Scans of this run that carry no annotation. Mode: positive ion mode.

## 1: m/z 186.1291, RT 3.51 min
186.128 : 49%
181.173 : 19%
181.123 : 29%
180.989 : 15%
168.087 : 14%
167.107 : 28%
164.118 : 31%
163.115 : 100%
143.070 : 15%
139.110 : 12%

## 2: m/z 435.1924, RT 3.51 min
435.196 : 100%
433.222 : 25%
419.254 : 17%
417.175 : 40%
188.081 : 14%
139.042 : 14%
137.058 : 19%
125.056 : 13%
121.039 : 22%
107.047 : 19%

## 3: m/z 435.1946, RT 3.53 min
435.197 : 100%
433.304 : 61%
433.239 : 40%
400.168 : 34%
303.149 : 42%
263.092 : 52%
233.079 : 36%
219.067 : 28%
139.040 : 29%
121.038 : 45%

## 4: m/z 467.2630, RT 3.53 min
467.259 : 100%
465.306 : 18%
465.249 : 55%
465.215 : 16%
449.247 : 15%
337.100 : 15%
309.178 : 12%
243.125 : 14%
210.157 : 14%
201.127 : 11%

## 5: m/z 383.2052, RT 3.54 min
383.208 : 100%
381.230 : 53%
381.185 : 78%
363.177 : 26%
349.206 : 34%
232.075 : 29%
223.131 : 25%
177.055 : 25%
166.095 : 27%
162.071 : 24%

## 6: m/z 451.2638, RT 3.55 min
451.265 : 100%
449.248 : 41%
431.262 : 12%
393.210 : 6%
391.223 : 7%
267.157 : 8%
265.100 : 6%
249.109 : 7%
181.043 : 6%
172.069 : 6%

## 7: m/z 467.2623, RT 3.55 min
467.260 : 89%
465.254 : 100%
465.203 : 25%
449.285 : 19%
447.234 : 18%
281.133 : 23%
265.142 : 23%
251.128 : 36%
221.056 : 20%
209.116 : 18%

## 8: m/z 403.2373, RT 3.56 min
367.215 : 82%
362.841 : 64%
283.255 : 58%
254.152 : 75%
245.139 : 88%
179.077 : 100%
173.112 : 62%
133.086 : 57%
102.054 : 69%
89.060 : 70%

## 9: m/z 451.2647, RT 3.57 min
451.261 : 100%
449.261 : 18%
401.192 : 5%
351.265 : 5%
249.086 : 5%
237.115 : 5%
217.088 : 6%
167.069 : 9%
102.066 : 5%
99.049 : 5%

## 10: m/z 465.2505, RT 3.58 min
465.247 : 100%
463.266 : 15%
349.194 : 9%
239.096 : 11%
223.093 : 10%
219.030 : 12%
181.046 : 10%
144.107 : 11%
121.103 : 10%
97.064 : 12%

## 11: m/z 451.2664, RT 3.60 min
451.262 : 100%
449.249 : 19%
436.278 : 11%
413.240 : 4%
391.205 : 11%
365.198 : 5%
349.128 : 4%
271.057 : 6%
142.094 : 6%
89.059 : 5%

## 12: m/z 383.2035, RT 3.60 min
383.208 : 100%
381.222 : 15%
381.176 : 17%
365.186 : 14%
364.256 : 19%
348.220 : 14%
293.099 : 15%
252.127 : 16%
238.070 : 14%
123.041 : 19%

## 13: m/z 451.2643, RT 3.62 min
451.264 : 100%
449.255 : 23%
449.210 : 6%
435.274 : 12%
391.208 : 6%
335.150 : 8%
318.108 : 5%
313.031 : 6%
238.086 : 6%
177.054 : 8%

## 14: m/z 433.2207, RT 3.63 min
433.225 : 96%
431.200 : 48%
307.167 : 47%
265.127 : 33%
265.102 : 35%
233.080 : 40%
229.152 : 40%
201.122 : 32%
181.047 : 100%
102.063 : 32%

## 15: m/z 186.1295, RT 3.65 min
186.130 : 60%
181.128 : 19%
168.114 : 16%
163.113 : 100%
139.110 : 17%
135.086 : 11%
121.101 : 43%

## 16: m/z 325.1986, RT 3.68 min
325.202 : 100%
323.179 : 62%
297.178 : 33%
288.140 : 30%
249.145 : 47%
165.094 : 36%
161.096 : 31%
93.071 : 34%
91.056 : 34%
81.069 : 30%

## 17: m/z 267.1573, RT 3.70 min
267.155 : 100%
251.168 : 25%
249.182 : 16%
245.103 : 14%
231.215 : 16%
161.127 : 15%
151.112 : 16%
100.046 : 17%
99.046 : 30%
95.085 : 19%

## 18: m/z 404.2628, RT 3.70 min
404.263 : 100%
367.218 : 20%
333.240 : 15%
290.161 : 19%
251.122 : 36%
221.078 : 17%
183.107 : 16%
139.102 : 16%
118.050 : 51%
100.051 : 22%

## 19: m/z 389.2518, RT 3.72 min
389.248 : 100%
387.138 : 7%
352.217 : 7%
337.110 : 10%
320.107 : 8%
315.227 : 8%
235.095 : 12%
163.137 : 7%
159.113 : 9%
149.021 : 15%

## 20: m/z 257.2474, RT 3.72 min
257.246 : 100%
248.036 : 10%
241.141 : 12%
218.996 : 10%
197.178 : 15%
193.153 : 11%
184.072 : 13%
174.153 : 10%
164.145 : 13%
121.101 : 11%

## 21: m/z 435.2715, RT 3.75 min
435.272 : 100%
433.270 : 18%
433.224 : 17%
401.227 : 11%
399.247 : 15%
267.159 : 15%
247.084 : 12%
190.137 : 10%
189.115 : 10%
145.050 : 10%

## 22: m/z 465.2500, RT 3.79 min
465.254 : 95%
463.262 : 64%
463.228 : 100%
449.249 : 36%
447.250 : 32%
407.207 : 40%
235.094 : 29%
177.089 : 29%
155.110 : 36%
139.048 : 81%

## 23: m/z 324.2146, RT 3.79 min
307.196 : 79%
306.213 : 99%
281.026 : 90%
280.200 : 100%
265.094 : 73%
250.175 : 76%
239.131 : 73%
167.111 : 74%
140.044 : 83%
86.101 : 84%

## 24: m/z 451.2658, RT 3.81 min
451.264 : 100%
449.255 : 37%
393.213 : 5%
335.173 : 6%
299.085 : 12%
259.091 : 5%
237.106 : 6%
221.128 : 6%
210.082 : 8%
121.037 : 6%

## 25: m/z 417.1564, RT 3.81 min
417.160 : 53%
399.203 : 29%
277.046 : 20%
263.088 : 31%
243.118 : 37%
213.106 : 40%
210.086 : 21%
191.072 : 100%
173.058 : 26%
167.071 : 43%

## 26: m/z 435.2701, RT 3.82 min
435.266 : 100%
433.248 : 25%
433.184 : 11%
399.203 : 9%
363.226 : 10%
359.228 : 9%
282.086 : 9%
209.077 : 17%
157.120 : 10%
115.075 : 9%

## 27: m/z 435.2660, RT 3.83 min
433.248 : 80%
433.221 : 100%
416.228 : 21%
359.189 : 24%
328.130 : 20%
285.092 : 21%
234.144 : 21%
171.104 : 20%
137.089 : 22%
110.063 : 20%

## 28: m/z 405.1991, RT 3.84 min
403.077 : 69%
389.210 : 70%
368.211 : 76%
353.230 : 80%
303.125 : 68%
231.122 : 100%
217.106 : 70%
205.099 : 72%
198.109 : 76%
93.066 : 81%

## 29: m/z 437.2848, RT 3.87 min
437.288 : 100%
435.269 : 15%
435.230 : 15%
419.273 : 4%
280.099 : 2%
275.144 : 2%
169.089 : 2%
147.118 : 2%
119.088 : 3%
87.042 : 2%

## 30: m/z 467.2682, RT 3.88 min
467.272 : 100%
465.257 : 58%
308.149 : 9%
293.137 : 9%
292.206 : 8%
251.126 : 19%
237.104 : 8%
197.080 : 8%
139.047 : 12%
109.070 : 9%

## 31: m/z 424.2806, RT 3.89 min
422.220 : 21%
407.222 : 30%
321.072 : 21%
283.006 : 24%
239.132 : 23%
225.112 : 100%
221.112 : 27%
219.126 : 22%
209.072 : 23%
149.042 : 33%

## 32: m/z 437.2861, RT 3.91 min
437.283 : 100%
435.275 : 26%
435.231 : 23%
419.270 : 9%
417.264 : 7%
251.161 : 8%
233.079 : 7%
191.077 : 7%
145.056 : 7%
125.095 : 7%

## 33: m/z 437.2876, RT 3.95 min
437.286 : 100%
435.243 : 43%
419.285 : 14%
391.173 : 7%
302.227 : 7%
167.070 : 7%
162.067 : 6%
149.056 : 7%
142.123 : 6%
93.069 : 7%

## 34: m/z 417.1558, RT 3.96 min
417.153 : 81%
398.215 : 28%
381.173 : 42%
264.099 : 22%
263.095 : 26%
191.068 : 100%
182.051 : 37%
181.048 : 48%
173.058 : 32%
167.069 : 68%

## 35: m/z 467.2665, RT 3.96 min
467.270 : 100%
465.252 : 83%
429.242 : 12%
335.163 : 10%
233.119 : 11%
184.080 : 20%
177.128 : 10%
167.061 : 10%
139.048 : 12%
133.084 : 15%

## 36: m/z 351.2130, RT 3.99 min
351.212 : 100%
349.192 : 31%
315.204 : 9%
273.178 : 8%
223.152 : 5%
219.138 : 7%
175.074 : 6%
151.155 : 6%
151.068 : 6%
123.082 : 5%

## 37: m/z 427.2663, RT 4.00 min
427.265 : 100%
425.234 : 9%
367.215 : 8%
325.148 : 7%
324.133 : 10%
307.182 : 8%
179.108 : 10%
167.102 : 8%
151.106 : 10%
143.106 : 8%

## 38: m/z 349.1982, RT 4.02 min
349.198 : 100%
347.176 : 12%
333.205 : 13%
307.213 : 10%
297.186 : 12%
291.151 : 11%
267.119 : 15%
261.147 : 16%
229.126 : 9%
161.130 : 10%

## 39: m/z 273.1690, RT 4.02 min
273.171 : 100%
256.147 : 18%
203.134 : 19%
193.157 : 19%
173.135 : 24%
171.135 : 22%
171.096 : 21%
163.145 : 16%
163.069 : 18%
143.102 : 15%

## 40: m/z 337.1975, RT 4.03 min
337.194 : 100%
335.181 : 16%
316.091 : 14%
295.162 : 12%
254.165 : 15%
251.120 : 14%
239.137 : 12%
237.111 : 14%
209.117 : 13%
176.072 : 14%

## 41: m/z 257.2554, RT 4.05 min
257.258 : 100%
239.128 : 9%
221.119 : 6%
212.202 : 48%
164.076 : 10%
163.076 : 51%
137.130 : 6%
105.033 : 12%
98.072 : 5%
97.099 : 5%

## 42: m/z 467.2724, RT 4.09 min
467.272 : 100%
465.247 : 12%
450.266 : 5%
449.270 : 28%
397.233 : 4%
351.187 : 5%
309.163 : 5%
251.125 : 11%
183.102 : 6%
121.036 : 7%

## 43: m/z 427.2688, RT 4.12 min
425.262 : 97%
425.236 : 100%
293.213 : 65%
274.128 : 65%
231.140 : 64%
229.040 : 99%
167.058 : 75%
117.097 : 63%
109.103 : 65%
99.070 : 65%

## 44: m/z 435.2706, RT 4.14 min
435.273 : 100%
433.262 : 12%
433.210 : 6%
418.272 : 5%
417.255 : 4%
369.685 : 4%
333.196 : 5%
319.152 : 10%
214.016 : 5%
165.088 : 4%

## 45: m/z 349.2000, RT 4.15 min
349.196 : 100%
329.180 : 10%
311.217 : 11%
295.226 : 14%
294.209 : 11%
291.157 : 10%
277.216 : 17%
213.154 : 12%
190.098 : 12%
175.071 : 19%

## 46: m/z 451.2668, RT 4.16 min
451.264 : 100%
449.289 : 7%
449.245 : 24%
433.253 : 8%
309.164 : 8%
291.147 : 6%
251.118 : 19%
221.105 : 5%
199.148 : 5%
144.114 : 5%

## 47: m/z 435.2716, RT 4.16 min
435.269 : 100%
433.260 : 13%
419.235 : 5%
419.208 : 4%
319.157 : 5%
295.108 : 4%
276.051 : 3%
179.072 : 4%
160.086 : 4%
143.105 : 4%

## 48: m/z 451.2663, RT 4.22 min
451.265 : 100%
449.246 : 46%
433.224 : 7%
413.245 : 9%
335.187 : 9%
282.050 : 9%
251.127 : 9%
138.062 : 9%
137.062 : 10%
125.100 : 8%

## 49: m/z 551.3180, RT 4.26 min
551.312 : 100%
549.376 : 45%
549.302 : 96%
449.264 : 36%
336.195 : 26%
323.146 : 22%
279.162 : 28%
211.130 : 23%
184.075 : 67%
115.962 : 28%

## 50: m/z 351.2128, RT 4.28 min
351.209 : 100%
349.193 : 37%
349.161 : 14%
317.180 : 14%
311.890 : 16%
230.152 : 24%
161.091 : 12%
155.150 : 14%
153.089 : 12%
101.057 : 17%

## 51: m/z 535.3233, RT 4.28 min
535.318 : 100%
533.305 : 50%
401.227 : 10%
335.190 : 12%
317.174 : 9%
309.172 : 10%
273.141 : 8%
227.128 : 13%
177.057 : 8%
125.094 : 9%

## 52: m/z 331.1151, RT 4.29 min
331.118 : 100%
329.196 : 24%
314.221 : 25%
298.209 : 19%
277.217 : 24%
275.157 : 19%
267.198 : 22%
167.072 : 28%
151.046 : 19%
93.069 : 39%

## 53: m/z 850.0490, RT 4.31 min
850.048 : 32%
809.002 : 18%
807.994 : 100%
695.995 : 11%
675.991 : 10%
583.985 : 7%
543.957 : 8%
511.967 : 6%
322.941 : 7%
184.066 : 8%

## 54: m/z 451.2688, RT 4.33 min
451.269 : 100%
449.253 : 60%
433.250 : 8%
415.276 : 8%
389.241 : 7%
335.177 : 14%
280.054 : 8%
233.189 : 8%
183.105 : 7%
175.080 : 8%

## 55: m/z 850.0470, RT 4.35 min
850.044 : 32%
809.005 : 17%
808.002 : 100%
675.978 : 9%
451.075 : 6%
369.130 : 6%
247.929 : 7%
236.960 : 9%
209.083 : 6%
208.074 : 7%

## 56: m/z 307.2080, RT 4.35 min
307.212 : 100%
289.180 : 30%
239.108 : 31%
223.120 : 34%
222.912 : 15%
171.016 : 18%
153.004 : 21%
151.073 : 18%
139.048 : 17%
81.067 : 15%

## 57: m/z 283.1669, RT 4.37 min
283.166 : 100%
264.164 : 9%
256.166 : 7%
190.132 : 13%
189.130 : 34%
175.110 : 10%
167.110 : 6%
133.063 : 6%
108.053 : 7%
107.050 : 93%

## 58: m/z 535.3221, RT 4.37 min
535.330 : 100%
533.352 : 11%
533.304 : 73%
533.258 : 18%
519.314 : 10%
445.290 : 9%
349.187 : 10%
307.156 : 11%
231.141 : 10%
159.122 : 10%

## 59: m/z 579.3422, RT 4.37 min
577.339 : 100%
577.299 : 65%
510.278 : 30%
371.252 : 32%
281.153 : 30%
239.163 : 30%
197.042 : 35%
177.109 : 67%
133.083 : 34%
117.091 : 31%

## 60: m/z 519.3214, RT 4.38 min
519.327 : 100%
517.329 : 9%
517.272 : 27%
419.240 : 11%
348.227 : 10%
299.193 : 9%
209.115 : 10%
208.072 : 10%
179.085 : 9%
161.093 : 14%

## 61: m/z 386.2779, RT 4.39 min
386.283 : 100%
331.177 : 9%
309.182 : 8%
239.085 : 10%
201.132 : 8%
196.078 : 10%
192.072 : 9%
184.069 : 12%
182.092 : 19%
175.146 : 9%

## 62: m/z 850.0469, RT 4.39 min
850.052 : 47%
808.997 : 13%
807.997 : 100%
675.988 : 15%
471.963 : 9%
451.951 : 10%
449.256 : 9%
431.944 : 9%
245.941 : 11%
207.064 : 11%

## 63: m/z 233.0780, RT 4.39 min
233.076 : 100%
172.200 : 5%

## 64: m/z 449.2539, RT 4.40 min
449.257 : 100%
447.272 : 24%
447.234 : 37%
413.235 : 19%
363.211 : 14%
235.102 : 13%
149.041 : 14%
139.050 : 16%
137.030 : 13%
99.045 : 13%

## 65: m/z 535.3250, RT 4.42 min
535.325 : 100%
533.310 : 26%
533.264 : 9%
309.168 : 9%
251.127 : 15%
193.123 : 9%
183.102 : 9%
177.055 : 11%
161.143 : 9%
133.084 : 20%

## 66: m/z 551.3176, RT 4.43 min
551.323 : 100%
549.382 : 36%
549.340 : 64%
549.308 : 75%
549.257 : 35%
433.221 : 36%
377.109 : 23%
359.154 : 46%
351.214 : 25%
336.192 : 26%

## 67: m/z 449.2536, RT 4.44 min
449.256 : 100%
447.232 : 26%
361.228 : 16%
299.136 : 17%
249.146 : 29%
215.042 : 15%
165.094 : 20%
145.060 : 16%
119.087 : 24%
109.063 : 18%

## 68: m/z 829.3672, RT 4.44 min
558.145 : 8%
557.135 : 18%
395.084 : 42%
378.070 : 23%
377.072 : 77%
261.063 : 6%
255.233 : 27%
244.053 : 9%
243.050 : 100%
233.028 : 8%

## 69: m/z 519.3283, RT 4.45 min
519.325 : 100%
517.295 : 42%
382.304 : 23%
305.154 : 19%
291.159 : 24%
208.140 : 26%
197.090 : 19%
165.130 : 23%
131.083 : 21%
126.094 : 19%

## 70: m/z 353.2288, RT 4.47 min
353.229 : 100%
351.215 : 84%
332.212 : 20%
286.985 : 17%
275.192 : 17%
267.018 : 15%
251.005 : 18%
175.150 : 16%
164.142 : 17%
149.059 : 17%

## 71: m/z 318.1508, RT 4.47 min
292.165 : 50%
279.044 : 100%
212.207 : 67%
177.108 : 55%
165.085 : 67%
155.108 : 50%
155.068 : 62%
131.101 : 55%
99.043 : 53%
93.072 : 50%

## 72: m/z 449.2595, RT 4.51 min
449.257 : 100%
447.285 : 20%
447.242 : 22%
319.158 : 17%
310.230 : 12%
279.153 : 12%
249.143 : 15%
245.145 : 13%
175.113 : 12%
109.100 : 16%

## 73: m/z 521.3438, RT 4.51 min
521.344 : 100%
519.322 : 59%
469.270 : 9%
351.251 : 10%
305.150 : 9%
251.133 : 8%
214.135 : 11%
123.040 : 9%
115.077 : 8%
95.015 : 9%

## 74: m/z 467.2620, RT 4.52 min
467.267 : 100%
465.260 : 88%
415.132 : 22%
277.180 : 26%
267.153 : 39%
193.158 : 28%
189.116 : 23%
179.069 : 29%
167.101 : 23%
125.099 : 29%

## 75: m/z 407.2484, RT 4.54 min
407.253 : 100%
405.271 : 15%
405.225 : 20%
405.188 : 12%
373.207 : 11%
371.249 : 15%
264.164 : 11%
191.122 : 11%
165.125 : 12%
109.066 : 12%

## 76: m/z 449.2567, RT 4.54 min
449.256 : 100%
447.235 : 10%
431.260 : 11%
429.247 : 14%
370.265 : 10%
245.138 : 13%
241.151 : 12%
210.111 : 13%
203.124 : 10%
193.116 : 12%

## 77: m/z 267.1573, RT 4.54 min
267.155 : 100%
265.132 : 7%
244.034 : 16%
242.143 : 16%
189.125 : 12%
179.147 : 15%
172.117 : 9%
133.025 : 15%
99.044 : 24%
85.029 : 12%

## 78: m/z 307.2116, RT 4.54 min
307.208 : 100%
291.188 : 33%
261.183 : 26%
239.121 : 25%
235.165 : 27%
183.111 : 24%
165.078 : 26%
157.001 : 30%
149.129 : 24%
105.066 : 33%

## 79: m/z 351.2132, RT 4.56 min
351.211 : 100%
349.233 : 17%
349.197 : 27%
349.168 : 26%
317.207 : 14%
301.057 : 14%
288.207 : 16%
201.162 : 13%
192.114 : 16%
134.107 : 19%

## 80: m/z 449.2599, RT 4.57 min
447.254 : 100%
447.222 : 56%
432.302 : 30%
386.293 : 33%
223.092 : 52%
215.145 : 30%
203.143 : 31%
178.090 : 30%
174.078 : 40%
153.088 : 30%

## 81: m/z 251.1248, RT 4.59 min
251.126 : 100%
249.163 : 5%
245.971 : 50%
240.234 : 34%
210.163 : 29%
207.909 : 11%
207.861 : 9%
193.076 : 28%
161.095 : 21%
149.095 : 20%

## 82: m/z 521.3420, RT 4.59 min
521.343 : 100%
519.330 : 55%
519.250 : 9%
503.331 : 11%
471.171 : 11%
276.139 : 9%
267.161 : 9%
138.056 : 15%
125.062 : 16%
123.041 : 14%

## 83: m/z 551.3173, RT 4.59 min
551.316 : 100%
549.355 : 38%
549.329 : 35%
549.294 : 44%
548.360 : 27%
531.373 : 24%
371.947 : 20%
335.178 : 38%
320.110 : 19%
227.163 : 25%

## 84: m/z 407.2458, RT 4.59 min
405.260 : 44%
405.223 : 100%
346.236 : 23%
333.202 : 18%
293.180 : 22%
240.163 : 17%
237.135 : 17%
201.156 : 17%
161.131 : 17%
99.078 : 18%

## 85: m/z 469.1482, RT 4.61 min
469.144 : 100%
467.263 : 12%
343.162 : 4%
289.215 : 5%
193.118 : 4%
177.056 : 4%
161.092 : 7%
154.090 : 4%
153.090 : 4%
113.066 : 4%

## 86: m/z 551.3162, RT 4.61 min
551.316 : 100%
549.372 : 100%
549.322 : 50%
548.302 : 35%
361.196 : 21%
309.170 : 32%
263.145 : 21%
249.149 : 29%
143.113 : 25%
123.045 : 37%

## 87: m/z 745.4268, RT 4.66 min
493.297 : 26%
371.230 : 26%
365.278 : 54%
347.178 : 25%
344.296 : 26%
343.295 : 100%
241.233 : 34%
240.234 : 98%
237.072 : 35%
177.055 : 33%

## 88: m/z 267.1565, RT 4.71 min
267.158 : 100%
249.184 : 26%
195.128 : 14%
184.077 : 11%
167.101 : 13%
167.016 : 12%
151.906 : 13%
141.093 : 17%
135.118 : 15%
99.043 : 19%

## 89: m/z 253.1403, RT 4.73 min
253.144 : 100%
245.131 : 18%
215.061 : 21%
200.157 : 18%
193.082 : 30%
191.017 : 10%
179.149 : 22%
143.109 : 19%
141.166 : 36%
115.966 : 21%

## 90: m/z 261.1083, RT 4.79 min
218.118 : 100%
202.164 : 61%
197.147 : 66%
187.117 : 49%
161.844 : 27%
161.084 : 26%
157.044 : 63%

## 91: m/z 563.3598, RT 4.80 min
563.352 : 100%
561.339 : 36%
561.294 : 18%
525.312 : 12%
445.252 : 11%
409.222 : 12%
321.181 : 13%
295.169 : 13%
251.124 : 11%
133.084 : 14%

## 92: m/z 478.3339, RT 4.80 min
478.330 : 100%
476.336 : 24%
476.257 : 28%
459.337 : 24%
365.238 : 23%
323.094 : 23%
285.104 : 25%
204.151 : 21%
163.111 : 22%
95.084 : 23%

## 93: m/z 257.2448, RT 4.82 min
257.243 : 100%
239.198 : 22%
239.124 : 30%
237.220 : 24%
220.141 : 22%
212.225 : 29%
212.163 : 19%
187.168 : 30%
163.154 : 37%
111.116 : 38%

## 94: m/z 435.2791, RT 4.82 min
433.259 : 100%
361.220 : 21%
335.202 : 23%
319.205 : 28%
302.106 : 23%
236.028 : 24%
207.102 : 21%
183.119 : 24%
181.082 : 26%
136.925 : 21%

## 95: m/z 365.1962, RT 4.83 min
365.198 : 100%
363.136 : 24%
348.204 : 28%
347.194 : 69%
237.111 : 25%
167.063 : 30%
159.112 : 25%
156.116 : 24%
151.114 : 21%
93.076 : 23%

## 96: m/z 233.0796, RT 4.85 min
217.145 : 100%
203.127 : 40%
197.155 : 49%
163.034 : 54%

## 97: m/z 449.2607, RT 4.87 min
449.262 : 100%
447.285 : 9%
433.265 : 7%
431.259 : 14%
319.193 : 11%
259.149 : 8%
233.111 : 8%
157.097 : 6%
121.066 : 6%
121.035 : 10%

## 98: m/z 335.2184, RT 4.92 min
335.216 : 100%
333.207 : 23%
277.173 : 16%
277.140 : 15%
256.071 : 19%
231.187 : 21%
223.083 : 18%
181.094 : 18%
173.134 : 18%
163.095 : 16%

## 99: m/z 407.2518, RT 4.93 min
407.257 : 100%
405.250 : 8%
389.250 : 11%
337.163 : 8%
293.177 : 18%
273.009 : 9%
179.106 : 8%
175.021 : 9%
156.080 : 9%
147.065 : 11%

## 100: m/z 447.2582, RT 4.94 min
445.254 : 42%
429.198 : 37%
285.134 : 27%
259.157 : 49%
245.135 : 100%
227.126 : 33%
192.072 : 28%
183.097 : 32%
171.104 : 37%
93.072 : 34%

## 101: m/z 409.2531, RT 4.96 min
409.254 : 100%
407.260 : 15%
392.261 : 18%
373.251 : 15%
255.155 : 15%
171.131 : 16%
143.106 : 14%
127.113 : 18%
123.077 : 14%
84.047 : 17%

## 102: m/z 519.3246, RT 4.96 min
519.322 : 100%
517.312 : 47%
517.281 : 32%
303.153 : 19%
277.144 : 19%
267.156 : 21%
249.091 : 12%
189.130 : 16%
123.079 : 15%
101.058 : 11%

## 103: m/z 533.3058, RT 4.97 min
533.309 : 100%
531.378 : 37%
531.299 : 37%
515.292 : 26%
434.259 : 23%
393.220 : 27%
367.171 : 22%
277.140 : 30%
188.106 : 22%
150.100 : 21%

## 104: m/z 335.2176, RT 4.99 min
333.206 : 100%
331.212 : 60%
319.208 : 70%
276.195 : 54%
223.089 : 56%
207.143 : 71%
205.084 : 86%
190.168 : 46%
159.120 : 45%
111.080 : 77%

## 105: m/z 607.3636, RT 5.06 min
607.359 : 100%
605.401 : 91%
605.331 : 68%
571.318 : 30%
525.283 : 27%
415.215 : 30%
231.134 : 26%
220.176 : 24%
213.110 : 29%
133.084 : 25%

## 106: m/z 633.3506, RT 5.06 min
633.359 : 100%
631.356 : 50%
595.325 : 29%
522.261 : 27%
429.134 : 31%
333.202 : 29%
321.130 : 29%
200.165 : 29%
193.124 : 27%
184.121 : 27%

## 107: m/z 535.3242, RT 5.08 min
535.330 : 97%
533.372 : 48%
533.305 : 100%
515.254 : 20%
436.266 : 18%
377.230 : 36%
304.291 : 20%
292.163 : 19%
267.150 : 29%
137.093 : 28%

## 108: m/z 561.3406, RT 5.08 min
561.337 : 100%
559.325 : 44%
527.374 : 15%
363.217 : 35%
333.182 : 17%
321.176 : 16%
267.152 : 25%
249.115 : 22%
127.114 : 27%
99.046 : 24%

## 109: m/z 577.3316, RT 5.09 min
577.338 : 100%
575.347 : 37%
449.283 : 22%
421.256 : 18%
361.197 : 21%
247.133 : 15%
223.132 : 18%
163.103 : 17%
159.116 : 19%
99.044 : 18%

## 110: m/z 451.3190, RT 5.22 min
349.269 : 36%
269.270 : 53%
268.261 : 100%
237.236 : 37%
213.046 : 40%
211.208 : 35%
200.060 : 33%
170.054 : 38%
153.051 : 35%
109.104 : 39%

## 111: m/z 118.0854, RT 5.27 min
118.085 : 100%

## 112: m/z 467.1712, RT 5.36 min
465.253 : 28%
433.263 : 20%
219.100 : 34%
218.166 : 22%
203.107 : 100%
201.086 : 28%
178.097 : 21%
151.108 : 23%
113.093 : 21%
110.015 : 29%

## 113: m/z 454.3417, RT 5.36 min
454.339 : 100%
408.339 : 35%
391.246 : 27%
388.269 : 20%
248.163 : 19%
225.160 : 20%
204.171 : 25%
159.113 : 20%
147.116 : 21%
97.066 : 27%

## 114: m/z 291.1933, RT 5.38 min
291.193 : 100%
289.170 : 31%
273.212 : 29%
273.188 : 22%
241.184 : 19%
231.156 : 20%
225.115 : 23%
159.079 : 25%
154.005 : 21%
119.083 : 19%

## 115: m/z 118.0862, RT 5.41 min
118.124 : 39%
118.085 : 100%
117.067 : 10%

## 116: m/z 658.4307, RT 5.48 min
346.320 : 5%
345.317 : 24%
344.316 : 100%
340.116 : 8%
337.103 : 6%
326.304 : 22%
309.297 : 13%
308.293 : 35%
290.281 : 5%
278.284 : 9%

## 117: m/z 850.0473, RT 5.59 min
850.044 : 24%
809.047 : 6%
809.006 : 8%
808.003 : 100%
676.012 : 7%
675.970 : 11%
391.183 : 5%
299.923 : 6%
240.155 : 4%
141.058 : 5%

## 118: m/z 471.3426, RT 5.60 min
471.338 : 100%
454.335 : 30%
453.334 : 31%
391.153 : 25%
307.210 : 26%
299.246 : 25%
265.194 : 23%
230.160 : 26%
169.028 : 22%
133.090 : 28%

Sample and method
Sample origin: Homo sapiens
Instrument: maXis
Preparation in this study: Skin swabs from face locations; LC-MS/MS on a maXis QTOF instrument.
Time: end of washout, week 4
Material: facial skin swab
Treatment: no cleanser (washout, water only)
Dataset: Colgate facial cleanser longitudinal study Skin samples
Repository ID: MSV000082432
